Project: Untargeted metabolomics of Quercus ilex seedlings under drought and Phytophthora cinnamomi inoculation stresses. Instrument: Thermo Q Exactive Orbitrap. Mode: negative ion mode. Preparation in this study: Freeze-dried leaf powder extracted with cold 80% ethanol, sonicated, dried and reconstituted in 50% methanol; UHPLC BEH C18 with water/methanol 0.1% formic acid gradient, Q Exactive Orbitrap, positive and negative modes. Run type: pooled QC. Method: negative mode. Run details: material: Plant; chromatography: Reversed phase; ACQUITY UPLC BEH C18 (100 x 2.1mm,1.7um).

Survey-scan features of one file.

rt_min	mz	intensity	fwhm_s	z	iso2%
1.30	100.934	2.3e6	2	-	-
1.32	133.051	4.6e6	4	-	-
1.33	550.031	6.4e6	16	1	-
1.34	113.989	6.0e6	4	-	-
1.35	112.982	1.9e6	4	-	-
1.35	550.533	3.4e6	16	-	-
1.36	100.934	2.4e6	4	-	-
1.38	200.056	2.2e6	34	-	-
1.39	186.077	8.7e5	38	-	-
1.40	113.989	6.3e6	2	-	-
1.40	75.009	8.7e5	128	-	-
1.42	100.934	2.4e6	3	-	-
1.44	100.934	2.4e6	1	-	-
1.45	78.959	5.8e6	2	-	-
1.46	142.975	2.0e6	127	-	-
1.48	78.959	5.5e6	2	-	-
1.50	112.982	2.3e6	5	-	-
1.50	89.024	1.6e6	34	-	-
1.51	147.066	1.4e6	13	1	-
1.51	87.009	7.8e5	45	-	-
1.52	78.959	5.9e6	2	-	-
1.52	100.934	2.4e6	2	-	-
1.55	113.989	6.0e6	2	-	-
1.55	78.959	5.5e6	1	-	-
1.55	466.028	1.4e6	19	-	-
1.56	112.982	2.4e6	5	-	-
1.56	96.960	2.9e6	10	-	-
1.56	112.982	2.1e6	5	-	-
1.56	204.902	1.1e6	98	-	-
1.58	112.982	2.2e6	7	-	-
1.59	78.959	5.7e6	1	-	-
1.59	100.934	2.6e6	5	-	-
1.60	112.990	1.9e6	7	-	-
1.60	466.530	7.7e5	19	-	-
1.62	113.989	6.4e6	5	-	-
1.62	78.959	5.6e6	3	-	-
1.64	114.934	7.6e5	165	-	-
1.65	182.046	8.5e5	22	-	-
1.66	100.934	2.5e6	7	-	-
1.69	113.989	6.1e6	3	-	-
1.72	78.959	5.7e6	8	-	-
1.75	112.982	2.5e6	6	-	-
1.75	112.990	1.6e6	8	-	-
1.76	735.054	1.6e6	27	-	-
1.80	112.982	2.0e6	3	-	-
1.83	686.065	6.3e6	26	2	-
1.84	100.934	2.8e6	4	-	-
1.84	112.990	1.8e6	13	-	-
1.85	78.959	5.4e6	3	-	-
1.85	201.040	1.5e6	32	-	-
1.86	112.982	2.0e6	2	-	-
1.88	78.959	5.3e6	4	-	-
1.88	100.934	2.6e6	4	-	-
1.89	441.044	2.0e6	17	1	-
1.89	783.068	1.4e6	19	1	14
1.89	735.555	1.1e6	27	-	-
1.90	343.067	8.0e6	18	-	-
1.90	391.031	1.1e6	17	2	-
1.92	344.070	1.3e6	17	-	-
1.94	116.907	8.2e5	7	-	-
1.96	100.934	2.4e6	5	-	-
1.98	78.959	5.2e6	4	-	-
2.03	145.931	1.3e6	152	-	-
2.04	78.959	5.3e6	2	-	-
2.05	239.903	9.2e5	99	-	-
2.06	207.931	4.8e6	116	-	-
2.06	100.934	2.5e6	5	-	-
2.06	96.960	2.4e6	4	-	-
2.07	113.989	6.2e6	2	-	-
2.07	112.982	2.4e6	4	-	-
2.07	78.959	5.2e6	3	-	-
2.08	647.204	1.8e6	19	-	-
2.10	96.960	2.4e6	2	-	-
2.10	112.990	1.8e6	14	-	-
2.10	147.066	1.1e6	15	-	-
2.10	247.858	8.0e5	92	-	-
2.11	89.024	1.4e6	16	-	-
2.13	291.875	9.6e5	92	1	-
2.14	198.936	2.6e6	159	-	-
2.15	235.926	7.0e6	149	-	-
2.15	78.959	5.6e6	6	-	-
2.15	241.892	4.5e6	102	-	-
2.15	216.928	4.5e6	104	-	-
2.15	100.934	2.6e6	6	-	-
2.15	285.908	9.7e5	96	-	-
2.15	309.879	9.5e5	96	-	-
2.15	212.911	9.4e5	68	-	-
2.15	154.928	8.2e5	45	-	-
2.17	112.982	2.6e6	5	-	-
2.17	112.982	2.3e6	8	-	-
2.18	113.989	6.6e6	4	-	-
2.19	91.004	7.5e6	128	-	-
2.19	153.019	3.0e6	11	-	-
2.19	89.024	1.4e6	5	-	-
2.19	147.030	8.2e5	172	-	-
2.21	265.093	1.5e6	12	-	-
2.22	89.024	1.4e6	2	-	-
2.23	78.959	5.2e6	3	-	-
2.23	421.135	9.8e5	11	1	-
2.27	78.959	5.0e6	3	-	-
2.27	100.934	2.3e6	4	-	-
2.28	113.989	6.5e6	3	-	-
2.29	100.934	2.3e6	1	-	-
2.30	100.934	2.3e6	2	-	-
2.31	532.049	2.3e6	12	-	-
2.31	331.067	8.2e5	11	1	-
2.32	78.959	4.9e6	2	-	-
2.32	89.024	1.4e6	18	-	-
2.33	347.098	1.0e6	9	1	-
2.35	100.934	2.4e6	2	-	-
2.36	532.551	1.2e6	12	2	-
2.36	167.035	1.9e6	16	1	-
2.36	123.045	8.7e5	16	1	-
2.37	147.066	1.0e6	10	-	-
2.38	112.989	1.6e6	3	-	-
2.39	113.989	6.7e6	5	-	-
2.39	78.959	4.6e6	3	-	-
2.39	96.960	1.9e6	3	-	-
2.39	100.934	2.6e6	3	-	-
2.41	112.990	1.7e6	4	-	-
2.43	933.064	2.1e6	6	1	14
2.43	515.016	1.5e6	6	2	-
2.43	205.035	1.2e6	7	1	-
2.43	526.007	1.0e6	6	2	-
2.43	538.489	9.6e5	5	2	-
2.43	477.019	1.7e6	5	2	-
2.43	465.020	1.0e6	6	2	-
2.43	315.072	9.3e5	11	1	-
2.45	100.934	2.5e6	4	-	-
2.46	309.119	8.9e5	10	1	-
2.48	112.990	2.1e6	17	-	-
2.49	117.056	4.8e6	8	1	-
2.50	550.031	8.6e5	5	2	-
2.51	78.959	4.2e6	2	-	-
2.51	96.960	1.7e6	4	-	-
2.52	881.193	1.2e6	6	1	16
2.52	325.106	8.7e5	5	-	-
2.52	411.024	1.7e6	4	1	-
2.52	173.082	8.8e5	14	1	-
2.53	78.959	4.3e6	3	-	-
2.53	100.934	2.7e6	7	-	-
2.53	645.188	1.2e6	5	1	-
2.53	536.070	3.9e6	6	2	-
2.54	391.031	4.8e6	4	2	-
2.54	401.109	2.0e6	6	1	-
2.54	881.046	1.0e6	6	1	14
2.54	537.073	8.5e5	6	-	-
2.55	89.024	1.4e6	29	-	-
2.55	112.982	2.2e6	4	-	-
2.57	475.034	7.5e5	6	2	-
2.58	78.959	4.0e6	4	-	-
2.58	297.119	9.3e5	10	1	-
2.58	451.146	8.6e5	5	-	-
2.59	331.067	1.2e6	6	-	-
2.61	96.960	1.4e6	2	-	-
2.62	111.009	7.8e5	14	-	-
2.62	100.934	2.8e6	4	-	-
2.62	112.982	2.2e6	6	-	-
2.62	457.060	1.1e6	5	1	-
2.62	381.130	9.3e5	5	1	-
2.63	113.989	6.5e6	6	-	-
2.63	441.044	3.2e6	5	1	4
2.65	865.198	6.6e6	5	1	18
2.66	112.982	2.0e6	1	-	-
2.67	532.049	2.8e6	4	2	-
2.69	78.959	3.8e6	3	-	-
2.69	576.053	2.4e6	3	2	-
2.69	538.056	1.3e6	4	2	-
2.69	526.057	7.9e5	4	2	-
2.70	112.982	2.1e6	10	-	-
2.70	96.960	1.6e6	5	-	-
2.70	299.041	8.1e5	4	1	16
2.72	96.960	1.5e6	1	-	-
2.72	563.161	1.2e6	4	1	-
2.72	228.051	1.0e6	11	1	-
2.73	78.959	3.9e6	2	-	-
2.73	112.990	2.1e6	8	-	-
2.73	153.019	6.0e6	9	1	-
2.73	100.934	3.1e6	4	-	-
2.74	779.246	1.2e6	4	1	12
2.76	113.989	6.2e6	4	-	-
2.76	595.136	1.8e6	11	-	-
2.76	341.043	4.1e6	5	1	31
2.77	611.140	2.1e6	3	1	8
2.77	423.002	1.5e6	5	1	-
2.77	368.062	9.2e5	5	1	-
2.77	303.051	5.1e6	7	1	10
2.77	373.054	3.1e6	5	1	3
2.77	100.934	2.8e6	4	-	-
2.77	425.026	8.0e5	5	-	-
2.78	131.035	1.5e6	7	1	-
2.78	435.093	1.0e6	5	1	-
2.79	112.982	2.4e6	9	-	-
2.79	401.109	1.8e6	5	1	-
2.80	473.107	1.9e6	4	1	-
2.80	385.135	9.8e5	4	1	-
2.81	78.959	4.1e6	5	-	-
2.81	113.989	6.7e6	1	-	-
2.81	112.982	2.3e6	5	-	-
2.83	591.114	1.5e6	11	-	-
